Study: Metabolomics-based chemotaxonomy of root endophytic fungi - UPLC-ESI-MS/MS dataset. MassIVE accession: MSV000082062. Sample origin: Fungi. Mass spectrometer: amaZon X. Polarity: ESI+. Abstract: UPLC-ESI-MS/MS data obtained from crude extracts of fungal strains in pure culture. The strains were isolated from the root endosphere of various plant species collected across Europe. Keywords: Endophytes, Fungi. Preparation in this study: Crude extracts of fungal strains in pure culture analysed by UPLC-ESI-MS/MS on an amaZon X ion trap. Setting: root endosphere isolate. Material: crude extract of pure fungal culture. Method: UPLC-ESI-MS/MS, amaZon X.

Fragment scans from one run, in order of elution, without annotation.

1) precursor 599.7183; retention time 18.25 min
581.1686 (100)
502.1910 (73)
254.9109 (64)
541.2020 (62)
582.1591 (51)
468.2719 (44)
493.3729 (42)
572.0217 (40)
575.0846 (39)
415.2410 (39)
557.3108 (38)
537.6779 (36)
553.9602 (32)
555.1356 (32)
345.1378 (32)
253.2095 (31)
562.4594 (31)
521.2648 (30)
582.7451 (30)
583.1714 (29)
583.4351 (28)
405.1845 (27)
511.1682 (27)
301.8657 (26)
589.3058 (24)
561.8772 (24)
560.0685 (24)
532.5906 (23)
201.0839 (23)
301.1614 (22)
551.8985 (22)
582.5308 (21)
561.4243 (21)
523.9724 (21)
283.2405 (20)
526.5532 (20)

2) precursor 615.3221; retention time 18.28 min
597.5120 (100)
433.4908 (28)
491.2752 (25)
524.7419 (24)
577.6600 (24)
523.3347 (22)
541.2631 (21)
596.9948 (20)
570.1434 (20)
455.2806 (18)
521.2723 (15)
198.9592 (15)
375.2097 (15)
568.7499 (14)
599.7390 (14)
389.2234 (14)
598.3706 (13)
487.3045 (13)
367.2411 (13)
345.4279 (12)
211.9907 (12)
409.0422 (12)
336.0768 (12)
535.4219 (12)
505.5214 (12)
269.2092 (12)
484.0350 (11)
543.9629 (11)
393.1780 (11)
328.1788 (11)
573.4268 (10)
329.3307 (10)
465.2145 (10)
318.1471 (10)
398.4035 (10)
606.2732 (10)

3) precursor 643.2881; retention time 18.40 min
550.8475 (100)
599.2167 (81)
632.5844 (76)
600.2358 (67)
637.1556 (56)
598.0911 (55)
596.3994 (49)
537.2169 (42)
582.8105 (39)
538.1155 (38)
554.2633 (35)
612.1156 (34)
601.2135 (32)
620.3315 (31)
511.4593 (30)
542.6714 (30)
494.1919 (27)
509.1951 (27)
468.2930 (27)
514.1783 (27)
581.0186 (26)
423.1412 (26)
231.9595 (26)
560.1780 (26)
618.4337 (26)
627.5529 (25)
612.9280 (25)
632.9391 (24)
508.5853 (24)
541.9310 (23)
622.2318 (22)
624.5022 (22)
624.1809 (22)
584.1499 (22)
600.9797 (22)
571.1466 (21)

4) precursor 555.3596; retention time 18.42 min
456.2209 (100)
433.0523 (93)
511.1792 (91)
527.5385 (72)
538.9209 (70)
455.3389 (67)
537.2129 (66)
553.7928 (63)
496.1109 (60)
482.0766 (57)
498.1646 (56)
514.5466 (53)
362.8030 (52)
324.0827 (52)
510.0090 (49)
481.0131 (49)
465.1467 (46)
481.8342 (45)
535.7561 (45)
526.9612 (42)
335.1782 (40)
359.9906 (37)
502.7723 (36)
511.5110 (36)
525.1168 (36)
439.3344 (35)
498.7419 (35)
552.9607 (35)
509.4457 (34)
319.8658 (34)
470.7410 (34)
435.2719 (33)
533.1785 (32)
303.0530 (32)
354.9959 (31)
536.2664 (31)

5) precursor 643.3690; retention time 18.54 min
595.7544 (100)
626.5398 (86)
361.8740 (85)
550.8839 (80)
599.1520 (77)
521.7408 (55)
542.7128 (55)
549.7460 (53)
582.7114 (49)
328.6783 (49)
625.2504 (49)
555.2220 (48)
568.9038 (46)
621.1782 (45)
472.2416 (44)
475.0844 (43)
493.3362 (41)
600.9348 (41)
596.6911 (41)
637.0531 (41)
627.3566 (40)
604.7109 (36)
256.9593 (36)
626.1943 (35)
541.9280 (34)
612.6808 (33)
520.2747 (33)
597.4286 (33)
608.2476 (33)
563.2216 (31)
596.1702 (31)
473.5099 (31)
479.8981 (31)
584.8969 (31)
387.3655 (30)
608.4102 (29)

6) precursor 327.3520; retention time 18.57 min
231.0455 (100)
199.0398 (99)
230.0402 (38)
174.9909 (37)
295.0641 (31)
310.0855 (17)
282.0844 (16)
232.0161 (15)
246.0016 (15)
254.9863 (13)
311.0219 (13)
296.2092 (12)
131.1102 (12)
302.7408 (11)
141.8653 (11)
283.3036 (10)
264.1153 (9)
280.1067 (8)
312.9277 (8)
306.0276 (7)
296.8352 (7)
121.1466 (6)
267.0219 (6)
217.0535 (5)
188.9588 (5)
186.1232 (5)
212.9283 (5)
306.1790 (4)

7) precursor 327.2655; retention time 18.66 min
231.0592 (100)
230.0833 (48)
283.2755 (44)
199.0149 (40)
131.1563 (38)
313.0847 (32)
296.0767 (32)
228.0843 (26)
191.0487 (25)
294.9919 (23)
298.9966 (22)
287.9594 (21)
313.9903 (18)
309.0531 (13)
200.1158 (12)
215.9903 (10)
187.1469 (9)
279.7711 (8)
246.0426 (8)
289.1153 (8)
197.0517 (7)
280.0612 (5)
213.1451 (4)
253.9579 (4)
243.0832 (3)
311.8306 (2)
312.2349 (2)
280.7991 (2)

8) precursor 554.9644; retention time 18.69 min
493.0778 (100)
455.8701 (70)
509.2441 (60)
384.0597 (60)
495.9094 (58)
362.8119 (57)
537.1573 (55)
494.7146 (55)
488.7731 (53)
552.6793 (51)
361.9055 (48)
315.2097 (47)
497.0108 (47)
535.5616 (43)
531.5817 (43)
455.1580 (42)
466.8982 (41)
497.5851 (40)
321.3972 (38)
422.1782 (37)
454.1059 (37)
454.7167 (37)
528.5762 (37)
415.6782 (36)
453.7101 (35)
515.9646 (35)
507.2720 (35)
327.0046 (34)
338.9084 (33)
455.4352 (33)
456.2087 (33)
467.3351 (32)
480.8057 (30)
374.9043 (30)
501.2870 (30)
523.1154 (30)

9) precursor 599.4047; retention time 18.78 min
555.2623 (100)
452.7977 (60)
551.9061 (44)
553.6984 (39)
216.0753 (39)
542.7662 (36)
581.4296 (36)
472.1599 (35)
516.1517 (34)
534.8370 (34)
577.0768 (33)
423.1034 (33)
505.8612 (32)
301.0228 (31)
538.1720 (28)
583.4004 (28)
499.1708 (28)
498.9304 (27)
538.8170 (27)
379.1496 (25)
501.1453 (25)
440.3654 (25)
557.1182 (25)
294.0530 (24)
569.0719 (24)
510.7721 (24)
479.7551 (23)
443.4286 (23)
538.5743 (22)
551.6345 (22)
564.0931 (22)
539.8367 (21)
578.6362 (21)
458.9610 (21)
527.5854 (21)
582.6270 (20)

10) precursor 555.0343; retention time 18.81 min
455.1959 (100)
511.2305 (99)
536.2247 (76)
538.0928 (57)
509.0605 (54)
254.9595 (49)
507.8636 (49)
509.8929 (45)
467.1458 (45)
396.8655 (43)
465.6781 (42)
496.5875 (40)
441.7726 (37)
497.1341 (36)
433.0902 (35)
531.4659 (35)
518.0846 (32)
535.2230 (32)
492.3613 (32)
520.2666 (31)
456.9526 (31)
495.6656 (31)
537.4158 (30)
361.9059 (30)
435.9597 (29)
532.3077 (29)
519.5220 (28)
493.0421 (28)
477.1469 (27)
491.8950 (26)
283.0220 (25)
515.9286 (25)
507.1502 (25)
363.8283 (24)
432.1156 (24)
512.4906 (24)

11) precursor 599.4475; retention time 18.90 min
555.0954 (100)
502.0554 (91)
563.6178 (80)
499.5152 (79)
552.2899 (73)
581.2200 (71)
498.7717 (70)
309.2097 (67)
582.5175 (67)
540.8079 (61)
575.5090 (49)
570.9944 (48)
211.1477 (46)
492.9391 (45)
550.6768 (42)
452.0681 (42)
493.1273 (41)
583.1023 (40)
423.0534 (38)
551.7808 (37)
343.2412 (37)
558.8103 (37)
557.6561 (36)
573.1158 (36)
487.8135 (35)
579.5728 (35)
467.1728 (34)
483.0244 (34)
551.2747 (34)
500.0347 (32)
506.9595 (32)
570.0843 (31)
577.8672 (31)
398.8343 (31)
580.5702 (31)
564.4640 (28)

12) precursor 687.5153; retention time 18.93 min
496.8711 (100)
643.2938 (50)
667.6365 (47)
593.8582 (45)
555.2562 (38)
599.2205 (34)
605.0706 (30)
669.0695 (28)
646.1470 (26)
581.1686 (24)
423.0599 (24)
641.0538 (24)
662.1782 (24)
495.2404 (22)
595.9109 (22)
586.5599 (21)
663.1480 (20)
641.7971 (18)
495.9043 (18)
678.5560 (17)
362.8656 (17)
609.0520 (17)
588.9364 (17)
460.4282 (17)
497.1230 (16)
586.7560 (16)
627.4661 (15)
431.9932 (15)
670.9912 (15)
658.2092 (14)
327.1154 (14)
361.8342 (14)
337.2405 (13)
640.3065 (13)
589.1074 (13)
683.7519 (13)

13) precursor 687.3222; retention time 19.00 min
668.3297 (100)
604.1156 (42)
627.2222 (42)
593.9425 (41)
670.6863 (38)
671.2537 (34)
640.4013 (30)
331.1779 (29)
643.2962 (29)
615.7718 (28)
497.9281 (26)
627.8264 (26)
654.7452 (24)
496.9468 (24)
663.6639 (23)
539.1278 (23)
678.2405 (23)
685.3354 (23)
685.6201 (21)
600.2104 (21)
335.0532 (21)
595.1906 (20)
493.1781 (20)
586.8373 (19)
683.2090 (18)
444.7097 (18)
414.1469 (18)
494.4348 (17)
576.3970 (17)
544.4153 (17)
607.5223 (17)
287.0533 (17)
613.4946 (17)
646.4281 (16)
625.7509 (16)
361.7495 (16)

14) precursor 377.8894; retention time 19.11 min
171.0748 (100)
253.0952 (99)
293.2196 (85)
251.1069 (82)
157.0875 (80)
145.0242 (75)
295.1634 (70)
187.0679 (70)
159.0952 (69)
309.2902 (55)
197.0797 (44)
351.2722 (38)
250.2093 (34)
292.0844 (34)
185.0752 (29)
285.2110 (27)
199.1109 (26)
211.0818 (26)
241.2805 (24)
151.1421 (22)
239.0685 (21)
227.2562 (21)
173.0861 (21)
196.1155 (20)
358.2719 (20)
183.0866 (19)
365.7404 (18)
215.1456 (18)
209.0843 (18)
294.3237 (17)
136.0220 (16)
149.0119 (16)
252.2003 (16)
172.1370 (16)
271.3350 (15)
263.1782 (15)

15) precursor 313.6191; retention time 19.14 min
257.2077 (100)
137.1156 (70)
295.1801 (61)
281.7433 (57)
297.1716 (53)
238.9641 (49)
221.1827 (43)
179.1677 (42)
187.2407 (32)
267.2093 (30)
152.1150 (29)
285.2093 (29)
125.0842 (22)
138.9279 (20)
160.1778 (18)
300.0887 (16)
238.1155 (16)
258.1156 (14)
163.1785 (12)
285.9589 (11)
239.2874 (11)
131.1460 (10)
105.0833 (9)
298.2076 (9)
143.0820 (8)
135.0832 (8)
111.1447 (7)
276.3334 (6)
201.1429 (3)
109.0242 (3)
119.0422 (2)

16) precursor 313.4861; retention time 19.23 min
201.1470 (100)
189.2091 (91)
135.0732 (91)
277.9281 (74)
258.2405 (56)
239.2086 (49)
109.1360 (47)
269.2092 (43)
151.1490 (35)
295.3341 (32)
137.1785 (18)
294.2394 (14)
157.0518 (13)
280.3294 (9)
296.3290 (6)
146.9871 (5)

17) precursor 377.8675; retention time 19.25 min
253.1761 (100)
171.0360 (76)
293.1791 (70)
251.1843 (54)
295.0130 (53)
223.1719 (44)
191.1777 (39)
309.1429 (36)
294.2075 (34)
239.1342 (34)
130.8967 (32)
157.0808 (32)
197.1751 (29)
145.0301 (28)
160.0311 (27)
155.0293 (27)
121.1469 (23)
357.7448 (23)
129.0527 (23)
159.0652 (22)
209.1781 (22)
317.2123 (22)
213.1784 (21)
323.1721 (21)
360.1470 (20)
360.4068 (19)
181.0586 (19)
228.9594 (18)
267.2921 (17)
201.1530 (17)
280.2723 (16)
362.8427 (15)
337.3354 (15)
224.9621 (14)
125.0531 (13)
211.1466 (13)

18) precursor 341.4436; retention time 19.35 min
297.2915 (100)
193.8655 (44)
154.9856 (42)
314.1864 (41)
302.7719 (41)
286.3344 (39)
254.2093 (35)
278.9592 (35)
296.1787 (32)
323.8230 (27)
179.1777 (25)
323.2402 (23)
120.9585 (21)
305.2396 (21)
328.0532 (20)
102.9910 (19)
159.0841 (18)
321.9584 (16)
285.2093 (14)
319.8774 (14)
109.0213 (13)
294.0541 (13)
265.9278 (11)
185.1471 (10)
242.9279 (10)
312.0208 (9)
181.1445 (8)
310.8023 (7)
287.8013 (7)
307.2048 (4)
148.9232 (4)
316.7660 (4)
173.0735 (2)
